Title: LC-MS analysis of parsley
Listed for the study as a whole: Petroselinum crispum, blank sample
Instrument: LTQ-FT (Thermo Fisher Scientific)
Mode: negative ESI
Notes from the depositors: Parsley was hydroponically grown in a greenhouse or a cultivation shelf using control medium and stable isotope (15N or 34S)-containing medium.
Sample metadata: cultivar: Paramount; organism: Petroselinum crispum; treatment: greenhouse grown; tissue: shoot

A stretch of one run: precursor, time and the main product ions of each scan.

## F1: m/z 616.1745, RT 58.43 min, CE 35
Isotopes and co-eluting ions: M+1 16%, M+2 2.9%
m/z 472.191 : 100%, 470.208 : 51%, 471.294 : 39%, 428.260 : 22%, 469.224 : 21%, 514.208 : 19%, 554.265 : 14%, 427.288 : 11%, 308.190 : 11%, 510.234 : 9%.

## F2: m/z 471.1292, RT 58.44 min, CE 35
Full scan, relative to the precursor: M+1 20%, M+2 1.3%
m/z 307.106 : 100%, 163.006 : 71%, 308.124 : 63%, 325.164 : 57%, 326.089 : 41%, 427.366 : 31%, 428.253 : 28%, 164.015 : 27%, 145.006 : 8%, 289.174 : 2%.

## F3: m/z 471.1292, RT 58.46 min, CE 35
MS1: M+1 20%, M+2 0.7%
m/z 308.108 : 100%, 307.174 : 73%, 162.967 : 69%, 326.183 : 69%, 325.143 : 56%, 428.207 : 56%, 164.131 : 40%, 427.413 : 10%, 145.021 : 7%, 146.050 : 5%.

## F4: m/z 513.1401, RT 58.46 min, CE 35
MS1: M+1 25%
m/z 349.127 : 100%, 162.999 : 43%, 469.240 : 43%, 325.265 : 7%, 367.227 : 3%, 306.120 : 2%, 145.091 : 2%, 187.051 : 2%, 409.235 : 1%, 495.168 : 1%.

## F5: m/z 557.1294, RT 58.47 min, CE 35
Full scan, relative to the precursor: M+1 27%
m/z 513.133 : 100%, 514.105 : 14%, 535.161 : 6%, 471.126 : 3%, 349.188 : 1%.

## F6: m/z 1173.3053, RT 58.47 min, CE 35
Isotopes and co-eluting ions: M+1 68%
m/z 1129.128 : 100%, 1087.071 : 1%, 1155.098 : 1%, 469.173 : 1%.

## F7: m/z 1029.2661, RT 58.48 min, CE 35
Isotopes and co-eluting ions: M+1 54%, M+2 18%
m/z 986.099 : 100%, 1012.334 : 3%, 1011.070 : 2%, 822.486 : 1%, 865.770 : 1%, 997.632 : 1%.

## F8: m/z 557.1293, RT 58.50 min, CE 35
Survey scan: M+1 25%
m/z 513.121 : 100%, 514.155 : 15%, 535.079 : 5%, 471.224 : 3%, 535.714 : 2%, 349.175 : 1%, 469.081 : 1%.

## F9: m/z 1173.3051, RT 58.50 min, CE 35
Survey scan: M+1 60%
m/z 1129.105 : 100%, 469.213 : 3%, 1111.021 : 3%, 965.103 : 2%, 1086.913 : 1%.

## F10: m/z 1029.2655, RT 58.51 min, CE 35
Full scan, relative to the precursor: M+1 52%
m/z 986.290 : 100%, 985.569 : 19%, 821.840 : 4%, 941.849 : 3%, 947.211 : 2%, 722.314 : 2%, 584.340 : 2%, 763.333 : 2%, 495.345 : 2%, 719.461 : 1%.

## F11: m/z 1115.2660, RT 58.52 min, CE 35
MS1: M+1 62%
m/z 1028.068 : 100%, 1071.688 : 23%, 1072.337 : 10%, 986.083 : 2%, 961.346 : 2%, 659.977 : 2%, 1054.069 : 2%, 863.256 : 2%, 864.077 : 2%, 589.689 : 1%.

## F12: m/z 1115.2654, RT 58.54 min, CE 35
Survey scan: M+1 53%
m/z 1027.185 : 100%, 1071.026 : 23%, 1029.027 : 3%, 1070.322 : 3%, 985.222 : 2%, 863.097 : 2%, 1097.074 : 1%.

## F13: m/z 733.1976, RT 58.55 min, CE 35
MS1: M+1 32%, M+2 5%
m/z 689.024 : 100%, 587.147 : 22%, 563.353 : 11%, 687.159 : 10%, 593.312 : 8%, 545.394 : 7%, 670.088 : 7%, 705.093 : 7%, 677.179 : 6%, 689.721 : 6%.

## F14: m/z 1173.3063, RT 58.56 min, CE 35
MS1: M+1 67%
m/z 1129.075 : 100%, 469.226 : 3%, 1087.274 : 3%, 965.001 : 2%, 985.010 : 1%.

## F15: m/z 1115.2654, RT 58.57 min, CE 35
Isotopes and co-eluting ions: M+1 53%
m/z 1028.156 : 100%, 1071.887 : 28%, 1098.092 : 6%, 986.391 : 4%, 1029.339 : 2%, 865.126 : 2%, 1036.872 : 1%, 977.504 : 1%, 893.051 : 1%, 862.984 : 1%.

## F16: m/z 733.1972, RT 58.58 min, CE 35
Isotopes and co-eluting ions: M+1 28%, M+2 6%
m/z 689.250 : 100%, 715.132 : 11%, 563.325 : 10%, 687.891 : 10%, 587.284 : 9%, 545.136 : 6%, 714.045 : 6%, 705.173 : 4%, 564.264 : 4%, 611.229 : 4%.

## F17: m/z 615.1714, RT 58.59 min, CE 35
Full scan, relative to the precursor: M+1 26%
m/z 471.192 : 100%, 469.227 : 84%, 427.193 : 35%, 513.205 : 23%, 307.264 : 18%, 553.108 : 17%, 451.182 : 16%, 509.318 : 13%, 425.165 : 10%, 571.132 : 9%.

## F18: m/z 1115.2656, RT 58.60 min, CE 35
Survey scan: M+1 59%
m/z 1027.205 : 100%, 1071.138 : 19%, 1070.510 : 5%, 1028.899 : 2%, 936.942 : 1%, 863.213 : 1%, 1096.731 : 1%, 1081.632 : 1%.

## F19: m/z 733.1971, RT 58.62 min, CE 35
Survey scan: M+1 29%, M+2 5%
m/z 689.299 : 100%, 688.681 : 34%, 647.148 : 16%, 563.237 : 13%, 545.201 : 11%, 587.344 : 9%, 556.988 : 9%, 687.319 : 8%, 269.002 : 5%, 546.244 : 5%.

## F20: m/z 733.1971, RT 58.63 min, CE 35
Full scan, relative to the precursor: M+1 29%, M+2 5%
m/z 689.630 : 100%, 545.173 : 86%, 711.807 : 53%, 715.508 : 39%, 687.941 : 37%, 647.550 : 32%, 690.455 : 30%, 691.183 : 28%, 471.238 : 27%, 563.769 : 26%.

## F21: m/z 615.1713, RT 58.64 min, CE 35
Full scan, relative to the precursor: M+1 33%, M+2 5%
m/z 471.256 : 100%, 469.169 : 83%, 427.146 : 41%, 513.187 : 21%, 451.194 : 19%, 553.167 : 19%, 307.153 : 17%, 509.248 : 15%, 425.212 : 10%, 571.353 : 9%.

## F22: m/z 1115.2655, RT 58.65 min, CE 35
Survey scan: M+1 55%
m/z 1027.133 : 100%, 1070.907 : 33%, 1028.759 : 3%, 863.125 : 3%, 985.283 : 2%, 1027.866 : 2%, 1070.091 : 1%, 821.356 : 1%.

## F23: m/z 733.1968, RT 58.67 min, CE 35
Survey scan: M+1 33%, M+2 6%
m/z 689.610 : 100%, 690.384 : 63%, 604.780 : 54%, 688.330 : 52%, 546.234 : 47%, 553.365 : 40%, 593.539 : 32%, 702.626 : 30%, 545.362 : 29%, 403.266 : 29%.

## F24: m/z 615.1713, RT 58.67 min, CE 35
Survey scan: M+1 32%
m/z 471.124 : 100%, 469.202 : 92%, 427.256 : 48%, 451.121 : 23%, 513.205 : 22%, 553.235 : 21%, 509.315 : 16%, 307.166 : 16%, 571.202 : 15%, 425.186 : 12%.

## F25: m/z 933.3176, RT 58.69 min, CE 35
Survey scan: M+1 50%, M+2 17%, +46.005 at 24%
m/z 757.245 : 100%, 889.369 : 19%, 799.196 : 11%, 846.503 : 6%, 739.304 : 6%, 809.372 : 5%, 771.237 : 5%, 727.256 : 5%, 389.247 : 3%, 397.078 : 2%.

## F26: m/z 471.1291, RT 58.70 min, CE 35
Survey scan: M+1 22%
m/z 307.129 : 100%, 325.213 : 60%, 163.082 : 52%, 427.216 : 29%, 145.051 : 5%, 289.058 : 2%.

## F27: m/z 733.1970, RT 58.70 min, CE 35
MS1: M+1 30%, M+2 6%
m/z 544.972 : 100%, 689.607 : 83%, 700.987 : 80%, 571.419 : 69%, 601.365 : 58%, 716.426 : 53%, 645.941 : 47%, 672.300 : 44%, 688.510 : 43%, 641.515 : 42%.

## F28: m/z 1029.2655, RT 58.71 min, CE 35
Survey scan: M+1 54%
m/z 985.128 : 100%, 755.835 : 3%, 1010.353 : 3%, 853.343 : 2%, 1011.268 : 1%, 865.338 : 1%.

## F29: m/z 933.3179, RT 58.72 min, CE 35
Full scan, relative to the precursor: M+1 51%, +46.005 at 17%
m/z 757.285 : 100%, 889.280 : 17%, 799.213 : 7%, 739.339 : 6%, 809.340 : 5%, 771.362 : 5%, 389.155 : 4%, 727.368 : 3%, 846.310 : 3%, 415.233 : 3%.

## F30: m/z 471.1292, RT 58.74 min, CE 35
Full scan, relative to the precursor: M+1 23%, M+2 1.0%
m/z 307.122 : 100%, 163.120 : 64%, 325.188 : 63%, 427.262 : 30%, 145.039 : 5%, 289.140 : 2%, 453.218 : 1%.

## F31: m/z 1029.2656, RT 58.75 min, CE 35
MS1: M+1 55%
m/z 985.115 : 100%, 865.036 : 2%, 1011.113 : 2%.

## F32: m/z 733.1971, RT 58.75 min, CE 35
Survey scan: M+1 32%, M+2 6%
m/z 691.308 : 100%, 717.391 : 96%, 690.677 : 65%, 627.468 : 55%, 712.902 : 47%, 330.156 : 47%, 601.412 : 46%, 427.146 : 40%, 648.581 : 29%, 487.531 : 28%.

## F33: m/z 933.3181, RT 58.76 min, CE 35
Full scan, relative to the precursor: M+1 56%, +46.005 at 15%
m/z 757.285 : 100%, 889.261 : 17%, 799.158 : 9%, 809.347 : 6%, 771.227 : 6%, 415.102 : 4%, 389.157 : 4%, 739.283 : 4%, 846.430 : 3%, 807.347 : 2%.

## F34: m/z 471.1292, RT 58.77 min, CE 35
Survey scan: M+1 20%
m/z 307.192 : 100%, 325.201 : 65%, 162.956 : 54%, 427.175 : 30%, 145.049 : 5%, 289.161 : 2%, 229.093 : 1%.

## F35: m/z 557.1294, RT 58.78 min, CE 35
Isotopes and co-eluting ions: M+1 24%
m/z 513.176 : 100%, 535.092 : 5%, 471.206 : 3%, 349.110 : 2%.

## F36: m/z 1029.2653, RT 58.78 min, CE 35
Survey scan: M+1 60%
m/z 985.151 : 100%, 821.139 : 3%, 853.399 : 2%, 864.505 : 1%, 996.538 : 1%, 865.467 : 1%.

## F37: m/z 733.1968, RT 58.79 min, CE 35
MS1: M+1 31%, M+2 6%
m/z 587.268 : 100%, 689.014 : 77%, 717.215 : 76%, 312.371 : 59%, 691.265 : 53%, 563.319 : 48%, 545.255 : 44%, 699.252 : 37%, 297.360 : 36%, 477.248 : 36%.

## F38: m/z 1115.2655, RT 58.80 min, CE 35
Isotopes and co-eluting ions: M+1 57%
m/z 1028.037 : 100%, 1071.928 : 18%, 986.134 : 2%, 1098.272 : 2%, 864.068 : 2%, 1030.172 : 1%, 849.035 : 1%.

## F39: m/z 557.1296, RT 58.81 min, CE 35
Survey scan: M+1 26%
m/z 513.067 : 100%, 535.009 : 4%, 471.253 : 3%, 349.197 : 2%.

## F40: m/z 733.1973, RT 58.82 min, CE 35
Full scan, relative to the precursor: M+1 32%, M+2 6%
m/z 691.027 : 100%, 712.994 : 56%, 717.326 : 32%, 647.117 : 28%, 571.018 : 25%, 603.202 : 18%, 427.190 : 16%, 545.228 : 16%, 599.466 : 14%, 587.195 : 14%.

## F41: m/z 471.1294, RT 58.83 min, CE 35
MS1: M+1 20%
m/z 308.227 : 100%, 326.178 : 58%, 307.155 : 56%, 428.229 : 54%, 162.954 : 50%, 325.062 : 38%, 164.136 : 30%, 427.513 : 11%, 145.067 : 6%, 145.985 : 5%.

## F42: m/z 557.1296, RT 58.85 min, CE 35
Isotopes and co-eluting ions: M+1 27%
m/z 513.088 : 100%, 535.027 : 4%, 471.198 : 2%, 349.240 : 2%.

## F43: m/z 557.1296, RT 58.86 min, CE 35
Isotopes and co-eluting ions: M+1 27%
m/z 513.171 : 100%, 514.154 : 21%, 535.027 : 4%, 535.692 : 2%, 471.208 : 2%.

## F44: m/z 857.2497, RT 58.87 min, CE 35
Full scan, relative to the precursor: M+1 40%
m/z 813.251 : 100%, 587.342 : 7%, 839.196 : 5%, 605.054 : 3%, 825.104 : 2%, 545.310 : 2%, 771.293 : 1%, 468.273 : 1%, 819.192 : 1%, 455.250 : 1%.

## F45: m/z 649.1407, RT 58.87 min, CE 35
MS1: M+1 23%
m/z 605.110 : 100%, 630.261 : 9%, 631.280 : 7%, 606.174 : 5%, 589.216 : 4%, 603.418 : 3%, 626.350 : 3%, 546.210 : 3%, 547.312 : 2%, 587.198 : 2%.

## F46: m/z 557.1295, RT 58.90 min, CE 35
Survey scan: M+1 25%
m/z 513.160 : 100%, 514.130 : 15%, 535.058 : 5%, 471.257 : 3%, 349.182 : 2%, 535.687 : 2%, 539.251 : 1%.

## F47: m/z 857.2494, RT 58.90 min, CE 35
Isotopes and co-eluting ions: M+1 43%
m/z 813.137 : 100%, 839.234 : 5%, 811.234 : 5%, 771.086 : 4%, 563.219 : 3%, 838.419 : 3%, 795.489 : 2%, 399.311 : 2%, 825.251 : 2%, 587.256 : 2%.

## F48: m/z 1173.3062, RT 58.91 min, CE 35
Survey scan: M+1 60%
m/z 1129.152 : 100%, 964.944 : 2%, 1087.000 : 2%, 1155.121 : 1%.

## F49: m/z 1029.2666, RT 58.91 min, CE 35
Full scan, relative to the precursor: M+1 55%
m/z 986.309 : 100%, 985.574 : 24%, 998.374 : 4%, 545.267 : 3%, 911.605 : 3%, 821.177 : 3%, 722.460 : 2%, 325.255 : 2%, 291.169 : 1%, 944.395 : 1%.

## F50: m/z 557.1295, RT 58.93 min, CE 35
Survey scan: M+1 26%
m/z 513.167 : 100%, 514.100 : 24%, 535.291 : 7%, 471.108 : 4%, 349.205 : 1%.

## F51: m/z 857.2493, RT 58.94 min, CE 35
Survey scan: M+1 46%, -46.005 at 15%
m/z 813.134 : 100%, 587.249 : 9%, 604.969 : 5%, 838.572 : 3%, 813.816 : 3%, 825.229 : 2%, 695.310 : 2%, 621.629 : 2%, 269.162 : 2%, 417.226 : 1%.

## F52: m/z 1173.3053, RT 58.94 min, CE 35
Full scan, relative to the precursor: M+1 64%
m/z 1129.162 : 100%, 1110.990 : 3%, 761.173 : 1%, 965.154 : 1%, 1042.795 : 1%, 1087.356 : 1%.

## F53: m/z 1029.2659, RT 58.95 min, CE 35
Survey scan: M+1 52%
m/z 986.136 : 100%, 985.499 : 16%, 943.877 : 2%, 853.219 : 2%, 821.868 : 2%, 848.377 : 2%, 986.799 : 2%, 855.307 : 2%, 854.120 : 1%, 865.370 : 1%.

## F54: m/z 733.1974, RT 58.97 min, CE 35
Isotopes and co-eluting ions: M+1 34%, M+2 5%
m/z 689.079 : 100%, 545.216 : 14%, 642.833 : 10%, 686.698 : 8%, 688.125 : 8%, 546.893 : 7%, 714.235 : 6%, 690.528 : 6%, 715.337 : 5%, 696.019 : 5%.

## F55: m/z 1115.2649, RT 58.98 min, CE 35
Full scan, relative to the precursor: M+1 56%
m/z 1027.208 : 100%, 1071.126 : 15%, 985.340 : 4%, 1070.381 : 3%, 1028.813 : 2%, 1053.423 : 1%, 863.104 : 1%, 1096.319 : 1%.

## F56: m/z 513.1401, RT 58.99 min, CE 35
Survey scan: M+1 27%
m/z 349.100 : 100%, 350.221 : 69%, 162.988 : 63%, 470.171 : 38%, 469.187 : 22%, 368.226 : 20%, 164.052 : 20%, 367.134 : 19%, 491.673 : 8%, 410.201 : 4%.

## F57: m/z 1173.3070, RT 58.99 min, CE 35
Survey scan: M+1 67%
m/z 1129.103 : 100%, 965.135 : 2%, 1087.127 : 2%, 1111.186 : 1%, 469.121 : 1%, 760.548 : 1%.

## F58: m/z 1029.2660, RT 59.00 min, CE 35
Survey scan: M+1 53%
m/z 986.230 : 100%, 985.178 : 5%, 768.221 : 2%, 1011.640 : 2%, 822.258 : 1%, 721.468 : 1%, 703.469 : 1%, 751.185 : 1%, 866.311 : 1%, 854.440 : 1%.

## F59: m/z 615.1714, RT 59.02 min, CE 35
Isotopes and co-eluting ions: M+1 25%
m/z 471.239 : 100%, 469.123 : 41%, 427.150 : 24%, 513.132 : 17%, 307.189 : 14%, 553.101 : 13%, 451.131 : 10%, 325.178 : 9%, 509.305 : 7%, 349.136 : 6%.

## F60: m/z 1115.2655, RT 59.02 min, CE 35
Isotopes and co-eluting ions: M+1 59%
m/z 1027.176 : 100%, 1070.890 : 16%, 985.244 : 2%, 1070.133 : 1%, 1028.814 : 1%, 1096.856 : 1%, 983.021 : 1%.

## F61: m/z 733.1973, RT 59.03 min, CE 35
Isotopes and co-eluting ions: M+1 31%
m/z 689.433 : 100%, 688.806 : 87%, 686.655 : 21%, 545.355 : 18%, 714.418 : 16%, 710.487 : 15%, 563.176 : 12%, 715.339 : 12%, 613.249 : 10%, 642.939 : 9%.

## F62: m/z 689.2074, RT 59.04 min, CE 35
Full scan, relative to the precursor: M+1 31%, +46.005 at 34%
m/z 587.156 : 100%, 605.224 : 7%.

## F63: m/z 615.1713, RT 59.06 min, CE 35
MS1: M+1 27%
m/z 471.120 : 100%, 469.203 : 32%, 427.286 : 22%, 513.181 : 17%, 307.144 : 11%, 553.206 : 9%, 451.166 : 7%, 325.137 : 6%, 349.151 : 6%, 509.251 : 6%.

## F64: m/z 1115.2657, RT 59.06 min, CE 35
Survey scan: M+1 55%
m/z 1027.112 : 100%, 1071.068 : 18%, 1028.994 : 4%, 863.176 : 2%, 1070.328 : 2%.

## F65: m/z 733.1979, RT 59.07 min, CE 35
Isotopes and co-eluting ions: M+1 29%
m/z 689.247 : 100%, 545.387 : 25%, 688.278 : 23%, 710.961 : 22%, 715.417 : 21%, 714.541 : 17%, 686.391 : 10%, 644.475 : 10%, 563.084 : 10%, 642.940 : 9%.

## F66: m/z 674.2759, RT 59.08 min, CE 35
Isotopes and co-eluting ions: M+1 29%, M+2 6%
m/z 573.296 : 100%, 574.345 : 27%, 272.071 : 23%, 401.251 : 10%, 254.104 : 3%, 337.160 : 3%, 641.265 : 3%, 306.181 : 2%, 656.215 : 2%, 655.147 : 2%.

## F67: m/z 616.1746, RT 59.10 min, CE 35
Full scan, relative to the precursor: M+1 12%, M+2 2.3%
m/z 472.165 : 100%, 471.170 : 31%, 470.177 : 26%, 428.194 : 17%, 514.255 : 16%, 469.172 : 11%, 554.124 : 10%, 427.042 : 8%, 308.230 : 7%, 307.188 : 6%.

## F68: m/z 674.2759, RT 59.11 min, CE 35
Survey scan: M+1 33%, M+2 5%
m/z 573.262 : 100%, 574.276 : 27%, 272.060 : 21%, 401.246 : 9%, 641.200 : 4%, 254.168 : 4%, 337.083 : 3%, 306.073 : 2%, 642.270 : 1%, 655.278 : 1%.

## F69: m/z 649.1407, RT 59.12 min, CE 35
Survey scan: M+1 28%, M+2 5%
m/z 605.124 : 100%, 631.138 : 10%, 588.190 : 4%, 630.253 : 4%, 589.366 : 4%, 587.235 : 3%, 632.660 : 2%, 546.259 : 2%, 340.699 : 2%, 564.306 : 2%.

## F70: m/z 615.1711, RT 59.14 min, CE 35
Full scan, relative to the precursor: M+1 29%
m/z 472.112 : 100%, 471.187 : 28%, 470.233 : 24%, 514.212 : 15%, 428.327 : 15%, 469.303 : 13%, 554.252 : 8%, 307.087 : 8%, 308.154 : 8%, 427.235 : 7%.

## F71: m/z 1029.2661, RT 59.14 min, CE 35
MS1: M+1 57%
m/z 985.074 : 100%, 821.303 : 2%, 658.952 : 2%, 865.119 : 1%.

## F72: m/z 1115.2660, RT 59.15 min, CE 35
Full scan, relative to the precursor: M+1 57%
m/z 1028.096 : 100%, 1071.880 : 22%, 1027.384 : 10%, 1071.046 : 4%, 1029.952 : 3%, 1080.630 : 1%, 740.615 : 1%.

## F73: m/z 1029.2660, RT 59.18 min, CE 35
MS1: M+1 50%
m/z 985.114 : 100%, 821.228 : 2%, 865.183 : 1%, 943.138 : 1%.

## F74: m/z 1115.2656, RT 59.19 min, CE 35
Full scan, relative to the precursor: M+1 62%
m/z 1028.181 : 100%, 1071.819 : 32%, 1026.884 : 5%, 1029.849 : 3%, 985.859 : 2%, 984.303 : 1%, 986.590 : 1%.

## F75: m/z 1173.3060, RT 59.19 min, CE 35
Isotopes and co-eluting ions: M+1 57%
m/z 1130.159 : 100%, 1129.541 : 15%, 1088.108 : 4%, 469.442 : 2%, 966.016 : 2%, 1112.133 : 2%.

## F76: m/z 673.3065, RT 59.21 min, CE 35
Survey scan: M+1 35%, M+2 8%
m/z 573.375 : 100%, 641.304 : 11%, 629.294 : 2%, 337.140 : 2%, 655.098 : 2%, 613.349 : 2%, 235.233 : 1%, 417.284 : 1%, 605.115 : 1%, 597.283 : 1%.

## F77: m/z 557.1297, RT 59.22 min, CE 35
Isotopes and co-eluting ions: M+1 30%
m/z 513.092 : 100%, 393.216 : 4%, 471.239 : 4%, 349.260 : 3%, 163.097 : 2%, 535.042 : 1%, 469.406 : 1%.

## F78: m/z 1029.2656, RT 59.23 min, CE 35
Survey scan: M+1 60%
m/z 985.092 : 100%, 820.824 : 3%, 1010.787 : 1%, 1011.515 : 1%.

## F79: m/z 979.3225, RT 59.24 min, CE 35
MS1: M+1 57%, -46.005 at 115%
m/z 563.240 : 100%, 935.150 : 88%, 919.233 : 70%, 833.411 : 57%, 916.298 : 56%, 545.144 : 46%, 620.129 : 44%, 565.506 : 32%, 432.771 : 31%, 961.340 : 30%.

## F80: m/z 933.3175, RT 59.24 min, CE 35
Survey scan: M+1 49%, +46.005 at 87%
m/z 757.229 : 100%, 799.164 : 53%, 889.285 : 8%, 415.214 : 8%, 739.293 : 6%, 397.210 : 6%, 623.191 : 4%, 771.320 : 3%, 809.370 : 3%, 389.243 : 3%.

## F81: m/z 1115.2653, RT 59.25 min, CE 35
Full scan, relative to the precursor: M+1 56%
m/z 1028.140 : 100%, 1071.830 : 28%, 986.345 : 4%, 1029.870 : 2%, 675.653 : 1%.

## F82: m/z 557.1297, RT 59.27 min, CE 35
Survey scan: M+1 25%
m/z 513.125 : 100%, 393.279 : 4%, 349.152 : 3%, 471.189 : 3%, 162.987 : 2%, 535.022 : 2%, 469.342 : 1%.

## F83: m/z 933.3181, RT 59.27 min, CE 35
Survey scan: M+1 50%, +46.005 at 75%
m/z 757.201 : 100%, 799.143 : 60%, 889.322 : 9%, 415.232 : 7%, 739.365 : 6%, 397.242 : 6%, 623.157 : 5%, 809.382 : 4%, 771.260 : 4%, 389.258 : 3%.

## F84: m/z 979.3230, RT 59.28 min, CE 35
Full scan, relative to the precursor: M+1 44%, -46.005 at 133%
m/z 545.272 : 100%, 611.571 : 29%, 755.313 : 26%, 590.970 : 25%, 897.753 : 24%, 961.170 : 23%, 639.370 : 20%, 850.159 : 16%, 709.143 : 15%, 899.885 : 11%.

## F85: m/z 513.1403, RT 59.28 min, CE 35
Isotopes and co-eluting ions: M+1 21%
m/z 349.134 : 100%, 163.045 : 48%, 469.261 : 46%, 367.091 : 17%, 409.228 : 10%, 325.240 : 5%, 186.990 : 3%, 211.111 : 2%, 491.001 : 2%, 495.335 : 2%.

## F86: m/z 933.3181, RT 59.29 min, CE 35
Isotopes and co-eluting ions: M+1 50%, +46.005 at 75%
m/z 758.390 : 100%, 800.305 : 48%, 757.389 : 41%, 799.227 : 14%, 890.185 : 13%, 740.293 : 7%, 416.189 : 6%, 772.372 : 5%, 810.244 : 4%, 415.219 : 3%.

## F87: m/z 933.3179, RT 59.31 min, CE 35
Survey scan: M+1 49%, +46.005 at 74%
m/z 757.272 : 100%, 799.154 : 56%, 889.241 : 8%, 415.208 : 8%, 623.232 : 7%, 739.289 : 6%, 397.192 : 4%, 771.252 : 3%, 355.164 : 3%, 389.338 : 2%.

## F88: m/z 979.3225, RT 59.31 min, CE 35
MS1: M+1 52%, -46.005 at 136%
m/z 283.218 : 100%, 961.064 : 38%, 555.354 : 31%, 637.271 : 31%, 545.108 : 29%, 595.231 : 24%, 802.559 : 23%, 605.565 : 16%, 622.409 : 16%, 693.418 : 14%.

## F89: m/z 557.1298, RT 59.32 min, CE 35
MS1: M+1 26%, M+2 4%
m/z 513.165 : 100%, 349.166 : 3%, 393.172 : 3%, 471.239 : 3%, 535.056 : 1%, 163.081 : 1%, 469.313 : 1%.

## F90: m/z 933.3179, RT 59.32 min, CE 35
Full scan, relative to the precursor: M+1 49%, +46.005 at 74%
m/z 758.312 : 100%, 800.203 : 50%, 757.251 : 28%, 799.375 : 22%, 740.195 : 9%, 890.459 : 8%, 416.207 : 6%, 772.030 : 5%, 397.253 : 4%, 415.222 : 4%.

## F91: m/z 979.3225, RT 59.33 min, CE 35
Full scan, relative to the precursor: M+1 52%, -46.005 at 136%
m/z 884.743 : 100%, 469.084 : 34%, 868.199 : 28%, 773.221 : 25%, 961.397 : 24%, 952.401 : 23%, 546.345 : 18%, 962.384 : 18%, 670.128 : 16%, 545.556 : 15%.

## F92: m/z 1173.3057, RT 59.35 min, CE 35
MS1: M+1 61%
m/z 1129.208 : 100%, 1087.248 : 3%, 1111.027 : 2%, 469.148 : 1%, 965.038 : 1%, 1154.991 : 1%, 985.218 : 1%.

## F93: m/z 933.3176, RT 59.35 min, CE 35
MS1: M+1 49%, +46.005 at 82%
m/z 758.267 : 100%, 800.234 : 54%, 757.256 : 27%, 799.127 : 15%, 890.241 : 10%, 740.206 : 7%, 772.327 : 6%, 416.274 : 5%, 810.190 : 5%, 624.139 : 4%.

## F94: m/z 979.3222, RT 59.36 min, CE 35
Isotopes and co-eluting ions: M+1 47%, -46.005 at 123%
m/z 712.150 : 100%, 327.194 : 56%, 631.032 : 45%, 894.290 : 44%, 804.221 : 42%, 819.907 : 40%, 545.469 : 39%, 950.217 : 37%, 918.117 : 37%, 836.267 : 32%.

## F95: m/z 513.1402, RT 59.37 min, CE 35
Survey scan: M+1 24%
m/z 349.175 : 100%, 162.920 : 43%, 469.230 : 37%, 367.119 : 11%, 409.145 : 8%, 211.117 : 7%, 325.104 : 5%, 306.213 : 2%, 495.357 : 1%, 187.140 : 1%.

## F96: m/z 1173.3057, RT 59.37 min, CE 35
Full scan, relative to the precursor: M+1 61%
m/z 1130.180 : 100%, 1129.436 : 10%, 1088.151 : 6%, 1112.079 : 3%, 469.192 : 2%, 966.194 : 2%, 470.346 : 1%.

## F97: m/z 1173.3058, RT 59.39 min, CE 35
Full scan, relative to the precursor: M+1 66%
m/z 1129.119 : 100%, 1087.085 : 3%, 1111.024 : 2%, 965.065 : 2%, 469.179 : 2%, 1155.170 : 1%.

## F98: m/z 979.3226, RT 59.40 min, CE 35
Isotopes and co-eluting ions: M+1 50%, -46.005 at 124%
m/z 914.145 : 100%, 433.177 : 98%, 655.366 : 93%, 545.284 : 89%, 586.905 : 79%, 624.962 : 76%, 532.087 : 72%, 769.957 : 68%, 962.012 : 49%, 834.401 : 45%.

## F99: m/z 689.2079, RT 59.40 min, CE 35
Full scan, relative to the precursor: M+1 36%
m/z 647.211 : 100%, 587.204 : 89%, 545.218 : 14%, 629.241 : 12%, 527.273 : 3%, 605.306 : 3%.

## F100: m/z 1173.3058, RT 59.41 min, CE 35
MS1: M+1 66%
m/z 1130.183 : 100%, 1129.480 : 13%, 1088.143 : 3%, 1112.006 : 3%, 1156.034 : 1%, 966.299 : 1%, 469.170 : 1%.
